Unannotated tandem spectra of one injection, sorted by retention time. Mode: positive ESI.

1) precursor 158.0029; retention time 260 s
{56.9655, 5}; {60.9872, 2}; {70.0658, 3};
{78.9975, 25}; {97.0079, 63}; {106.9921, 60};
{112.0758, 3}; {112.1122, 4}; {115.0469, 3};
{120.0236, 6}; {125.0025, 100}; {130.0079, 12};
{148.0182, 11}; {158.0028, 4}

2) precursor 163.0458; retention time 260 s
{76.9287, 2}; {80.9455, 11}; {84.9603, 8};
{98.9560, 3}; {105.0337, 8}; {116.9662, 17};
{117.0703, 2}; {122.0192, 9}; {138.0341, 8};
{139.9821, 38}; {140.0297, 100}; {145.0648, 3};
{163.0457, 53}

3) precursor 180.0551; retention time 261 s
{56.9655, 100}; {97.9916, 27}; {105.0338, 2};
{116.0020, 13}; {139.0177, 3}; {174.9848, 17}

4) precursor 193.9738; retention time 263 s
{58.0658, 25}; {107.0493, 19}; {135.0440, 100}

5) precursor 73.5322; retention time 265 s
{56.0502, 100}; {57.0342, 31}; {57.0707, 7};
{61.0268, 4}

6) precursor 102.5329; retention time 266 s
{56.9655, 100}; {70.0131, 11}; {79.0184, 38};
{88.0235, 21}; {97.0291, 2}

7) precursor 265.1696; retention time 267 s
{71.9214, 1}; {84.9599, 3}; {102.0120, 1};
{214.9225, 2}; {223.9287, 18}; {232.9341, 21};
{235.1224, 2}; {249.1378, 12}; {250.1460, 2};
{265.1694, 100}

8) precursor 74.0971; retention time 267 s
{56.0502, 14}; {57.0342, 5}; {57.0705, 2};
{74.0970, 100}

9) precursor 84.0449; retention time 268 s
{56.0502, 23}; {84.0448, 100}

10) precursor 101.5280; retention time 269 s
{56.9655, 100}; {70.0131, 18}; {79.0183, 53};
{88.0235, 16}

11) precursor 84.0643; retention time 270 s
{56.0502, 100}; {57.0707, 2}; {67.0550, 3}

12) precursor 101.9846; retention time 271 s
{56.9655, 100}; {70.0131, 14}; {79.0183, 51};
{88.0235, 23}

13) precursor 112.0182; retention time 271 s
{56.9655, 46}; {57.0448, 5}; {60.0450, 5};
{61.0403, 21}; {68.0080, 32}; {71.9753, 5};
{77.0133, 92}; {84.0812, 5}; {86.0184, 29};
{88.0236, 5}; {89.0023, 100}; {98.0076, 60}

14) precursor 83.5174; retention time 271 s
{53.0048, 15}; {53.0561, 14}; {55.0274, 16};
{56.0502, 100}

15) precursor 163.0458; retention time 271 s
{80.9455, 9}; {84.9601, 5}; {98.9560, 3};
{105.0338, 26}; {116.9663, 16}; {122.0193, 7};
{138.0341, 8}; {139.9821, 30}; {140.0297, 100};
{145.0647, 2}; {163.0457, 56}

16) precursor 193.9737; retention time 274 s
{56.9655, 5}; {58.0658, 25}; {107.0493, 18};
{135.0439, 100}

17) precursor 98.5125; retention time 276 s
{56.9655, 100}; {70.0657, 2}

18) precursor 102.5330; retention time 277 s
{56.9655, 100}; {70.0130, 8}; {79.0184, 39};
{88.0235, 19}

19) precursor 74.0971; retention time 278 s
{56.0501, 12}; {57.0342, 5}; {57.0705, 2};
{74.0969, 100}

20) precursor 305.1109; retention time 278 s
{84.9597, 14}; {90.9771, 6}; {265.2090, 5};
{305.1099, 100}

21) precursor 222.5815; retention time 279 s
{54.0345, 5}; {56.9655, 14}; {103.0070, 6};
{158.9696, 6}; {163.0175, 3}; {170.0121, 3};
{174.9844, 4}; {176.9804, 100}; {181.9857, 8};
{184.0280, 4}; {188.0228, 8}; {194.9911, 14};
{199.9964, 82}; {202.0386, 9}

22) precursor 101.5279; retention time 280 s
{56.9655, 100}; {70.0131, 18}; {79.0183, 52};
{88.0235, 15}

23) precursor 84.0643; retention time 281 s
{56.0502, 100}; {57.0704, 3}; {67.0547, 3}

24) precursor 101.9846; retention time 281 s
{56.9655, 100}; {70.0131, 15}; {79.0184, 53};
{88.0235, 26}

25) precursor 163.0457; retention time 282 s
{56.9655, 5}; {76.9285, 3}; {80.9455, 9};
{84.9602, 6}; {98.9560, 3}; {105.0336, 7};
{116.9663, 16}; {122.0194, 7}; {138.0339, 6};
{139.9820, 29}; {140.0297, 100}; {163.0457, 51}

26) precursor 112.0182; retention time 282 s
{56.9655, 53}; {61.0404, 14}; {68.0081, 44};
{70.0660, 5}; {77.0133, 100}; {86.0185, 28};
{89.0023, 80}; {98.0075, 56}; {100.0290, 9}

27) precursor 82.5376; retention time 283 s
{55.0550, 100}; {55.5994, 23}; {56.9656, 39};
{60.8628, 29}; {61.3938, 26}; {72.4604, 27}

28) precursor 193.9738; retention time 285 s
{58.0658, 26}; {107.0493, 19}; {135.0439, 100}

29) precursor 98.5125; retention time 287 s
{56.9655, 100}; {70.0656, 3}

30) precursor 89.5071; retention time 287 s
{61.0291, 16}; {70.0656, 10}; {72.0450, 8};
{72.0813, 100}

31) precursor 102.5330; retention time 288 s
{56.9655, 100}; {70.0132, 12}; {79.0184, 42};
{88.0235, 28}

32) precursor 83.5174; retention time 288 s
{55.0546, 19}; {56.0502, 100}; {61.9388, 18}

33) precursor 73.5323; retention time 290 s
{50.5963, 6}; {55.9953, 6}; {56.0502, 100};
{57.0342, 40}; {66.0479, 6}; {67.5286, 7}

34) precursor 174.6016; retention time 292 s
{56.9655, 15}; {58.9611, 19}; {84.9601, 100};
{92.9500, 37}; {99.9873, 20}; {102.9704, 15};
{113.9638, 27}; {122.0193, 16}; {141.9584, 15};
{143.9963, 14}; {148.0878, 11}; {150.0143, 11};
{151.0181, 15}; {159.9689, 14}

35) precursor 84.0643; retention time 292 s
{52.0541, 2}; {56.0502, 100}; {57.0706, 2};
{67.0548, 3}

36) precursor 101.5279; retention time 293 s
{56.9655, 100}; {70.0131, 18}; {79.0183, 52};
{88.0235, 15}

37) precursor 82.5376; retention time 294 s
{55.0548, 100}; {56.0501, 43}; {56.9654, 38}

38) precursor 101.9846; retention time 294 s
{56.9655, 100}; {70.0131, 14}; {79.0184, 50};
{88.0235, 25}

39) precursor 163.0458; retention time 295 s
{80.9455, 7}; {84.9601, 6}; {105.0340, 4};
{116.9664, 14}; {122.0191, 8}; {138.0342, 6};
{139.9821, 24}; {140.0297, 100}; {163.0457, 59}

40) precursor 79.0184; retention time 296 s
{50.1579, 7}; {51.3064, 5}; {53.8442, 6};
{61.0113, 9}; {61.5420, 7}; {63.9983, 59};
{71.1770, 15}; {79.0218, 100}

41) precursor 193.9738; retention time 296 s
{58.0658, 26}; {107.0494, 17}; {135.0440, 100}

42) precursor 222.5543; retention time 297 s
{56.9655, 19}; {82.9953, 4}; {97.9917, 6};
{113.0040, 3}; {114.0119, 3}; {122.0093, 4};
{123.0168, 3}; {158.9697, 6}; {171.9916, 4};
{174.9848, 5}; {176.9804, 100}; {181.9858, 9};
{194.9912, 14}; {199.9964, 77}

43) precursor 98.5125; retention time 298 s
{56.9655, 100}; {70.0657, 3}

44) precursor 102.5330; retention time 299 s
{56.9655, 100}; {70.0131, 14}; {70.8942, 3};
{79.0184, 39}; {88.0234, 20}

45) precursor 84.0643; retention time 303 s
{56.0502, 100}; {69.0576, 2}

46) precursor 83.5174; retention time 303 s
{53.7056, 16}; {56.0503, 100}; {56.1240, 19};
{58.4482, 17}; {72.1239, 16}

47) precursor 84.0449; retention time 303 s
{56.0502, 23}; {84.0448, 100}

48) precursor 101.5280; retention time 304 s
{56.9655, 100}; {70.0131, 17}; {79.0183, 50};
{88.0235, 16}

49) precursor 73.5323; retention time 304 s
{53.2925, 5}; {55.0548, 28}; {56.0502, 100};
{57.0342, 30}; {57.0707, 7}; {69.9974, 6}

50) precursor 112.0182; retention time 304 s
{56.9654, 46}; {61.0403, 12}; {68.0081, 29};
{77.0133, 87}; {84.0812, 10}; {86.0184, 31};
{89.0023, 100}; {98.0073, 31}

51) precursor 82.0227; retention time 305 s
{56.9655, 100}; {70.0744, 16}; {70.0786, 7};
{79.0186, 4}

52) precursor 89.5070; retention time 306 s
{61.0292, 14}; {70.0657, 5}; {72.0450, 11};
{72.0813, 100}

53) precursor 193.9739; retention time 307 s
{58.0658, 26}; {107.0494, 19}; {135.0440, 100};
{152.9472, 2}

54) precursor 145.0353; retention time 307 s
{60.9871, 5}; {62.9297, 2}; {78.9976, 7};
{84.9599, 2}; {97.0079, 11}; {104.0086, 4};
{121.9663, 6}; {122.0193, 100}; {145.0350, 15}

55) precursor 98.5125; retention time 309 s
{56.9655, 100}; {70.0657, 3}

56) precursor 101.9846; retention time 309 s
{56.9655, 100}; {70.0132, 12}; {79.0184, 45};
{88.0235, 23}

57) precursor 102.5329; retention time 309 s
{56.9655, 100}; {70.0132, 13}; {79.0184, 40};
{88.0235, 13}

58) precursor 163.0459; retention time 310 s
{56.9655, 3}; {70.9576, 2}; {80.9455, 6};
{84.9599, 5}; {105.0337, 6}; {116.9663, 11};
{122.0191, 6}; {129.0620, 3}; {138.0339, 8};
{139.9820, 23}; {140.0297, 100}; {163.0457, 64}

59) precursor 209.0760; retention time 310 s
{56.9655, 15}; {59.0498, 8}; {84.9601, 100};
{85.9636, 16}; {102.9705, 17}; {103.0069, 9};
{121.0174, 6}; {125.9861, 16}; {143.9967, 18};
{144.9999, 11}; {167.0124, 7}; {185.9690, 10};
{188.0230, 8}; {202.0385, 10}

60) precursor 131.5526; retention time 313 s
{60.9871, 3}; {69.0704, 4}; {78.9975, 4};
{80.9931, 3}; {86.0968, 70}; {97.0079, 13};
{99.0036, 53}; {104.0088, 4}; {120.0237, 2};
{122.0193, 100}

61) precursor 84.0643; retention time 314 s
{55.0548, 2}; {56.0502, 100}; {67.0548, 3}

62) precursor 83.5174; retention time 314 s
{56.0502, 100}; {67.6200, 41}; {73.0430, 58}

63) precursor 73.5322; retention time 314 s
{56.0502, 100}; {57.0343, 46}; {71.8085, 12}

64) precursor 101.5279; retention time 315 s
{56.9655, 100}; {59.0610, 2}; {70.0131, 17};
{79.0183, 50}; {88.0235, 15}

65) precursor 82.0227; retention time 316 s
{55.0546, 3}; {56.9655, 100}; {64.0817, 4}

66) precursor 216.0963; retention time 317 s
{56.9656, 16}; {57.0706, 100}; {84.9599, 8};
{92.9497, 5}; {157.0265, 5}; {165.0492, 6};
{193.0173, 6}; {211.0286, 6}; {213.0884, 3}

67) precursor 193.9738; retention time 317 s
{56.9655, 3}; {58.0658, 23}; {107.0493, 18};
{135.0440, 100}; {152.9470, 2}; {170.9579, 3}

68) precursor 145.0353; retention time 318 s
{60.9871, 4}; {62.9297, 3}; {78.9975, 6};
{84.9602, 2}; {97.0079, 11}; {104.0089, 3};
{121.9662, 6}; {122.0193, 100}; {140.0295, 2};
{145.0350, 14}

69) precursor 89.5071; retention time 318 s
{61.0291, 15}; {70.0657, 4}; {72.0449, 10};
{72.0813, 100}

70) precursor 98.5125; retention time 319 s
{56.9655, 100}; {70.0658, 3}

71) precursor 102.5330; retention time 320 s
{56.9655, 100}; {70.0131, 11}; {79.0184, 34};
{88.0235, 20}

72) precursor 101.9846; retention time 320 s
{56.9655, 100}; {70.0131, 12}; {79.0184, 49};
{88.0235, 24}

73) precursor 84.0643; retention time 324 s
{56.0502, 100}; {57.0705, 2}

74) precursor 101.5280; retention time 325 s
{56.9654, 100}; {59.0610, 2}; {70.0131, 17};
{79.0183, 53}; {88.0235, 15}

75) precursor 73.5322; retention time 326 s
{56.0502, 100}; {57.0342, 33}; {67.4034, 8};
{69.7841, 46}; {69.7884, 35}

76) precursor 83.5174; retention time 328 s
{54.1655, 50}; {56.0501, 100}; {60.3626, 41}

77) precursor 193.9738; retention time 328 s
{56.9655, 4}; {58.0658, 25}; {107.0494, 18};
{135.0440, 100}; {152.9467, 4}; {170.9574, 3};
{176.0703, 3}

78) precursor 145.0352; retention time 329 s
{60.9871, 5}; {62.9297, 4}; {78.9975, 6};
{84.9600, 2}; {97.0079, 10}; {104.0089, 4};
{121.9662, 9}; {122.0193, 100}; {140.0299, 2};
{145.0351, 15}

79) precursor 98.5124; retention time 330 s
{56.9655, 100}; {57.0455, 2}; {70.0656, 3}

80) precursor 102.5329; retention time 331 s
{56.9655, 100}; {70.0132, 9}; {79.0183, 45};
{88.0234, 23}

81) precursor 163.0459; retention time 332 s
{80.9456, 6}; {84.9601, 8}; {105.0337, 8};
{116.9659, 10}; {122.0194, 7}; {138.0339, 7};
{139.9819, 21}; {140.0297, 100}; {163.0458, 56}

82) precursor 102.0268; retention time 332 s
{56.9655, 100}; {70.0132, 9}; {79.0183, 49};
{88.0235, 25}

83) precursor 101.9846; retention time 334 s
{56.9655, 100}; {61.0080, 3}; {70.0131, 12};
{79.0184, 53}; {88.0235, 26}

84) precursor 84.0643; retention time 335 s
{56.0502, 100}

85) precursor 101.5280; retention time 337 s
{56.9655, 100}; {59.0610, 3}; {70.0131, 17};
{79.0183, 50}; {88.0235, 16}

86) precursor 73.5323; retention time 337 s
{56.0502, 100}; {57.0343, 43}

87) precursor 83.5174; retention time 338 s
{56.0503, 87}; {59.9432, 25}; {70.6148, 100}

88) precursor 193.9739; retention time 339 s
{56.9655, 4}; {58.0658, 26}; {107.0493, 17};
{135.0440, 100}; {152.9472, 2}; {170.9574, 2};
{176.0703, 2}

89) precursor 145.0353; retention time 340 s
{60.9871, 3}; {62.9297, 4}; {78.9975, 7};
{84.9603, 2}; {97.0079, 11}; {104.0089, 4};
{121.9662, 10}; {122.0193, 100}; {140.0296, 3};
{145.0352, 19}

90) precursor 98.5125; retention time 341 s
{56.9655, 100}; {57.0454, 2}; {70.0657, 3}

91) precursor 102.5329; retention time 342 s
{56.9655, 100}; {70.0131, 12}; {79.0184, 38};
{88.0236, 17}

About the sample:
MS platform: Q Exactive Plus
Study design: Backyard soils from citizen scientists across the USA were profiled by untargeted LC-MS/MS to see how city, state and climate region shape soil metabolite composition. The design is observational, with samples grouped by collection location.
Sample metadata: method: C18 reverse phase, positive mode, Q Exactive Plus; state: OH; setting: city: Pataskala; material: backyard soil; extract: methanol/dichloromethane/ethyl acetate/acetonitrile 1:1:1:1
Study: Universtiy of Oklahoma USA soils 2019
MassIVE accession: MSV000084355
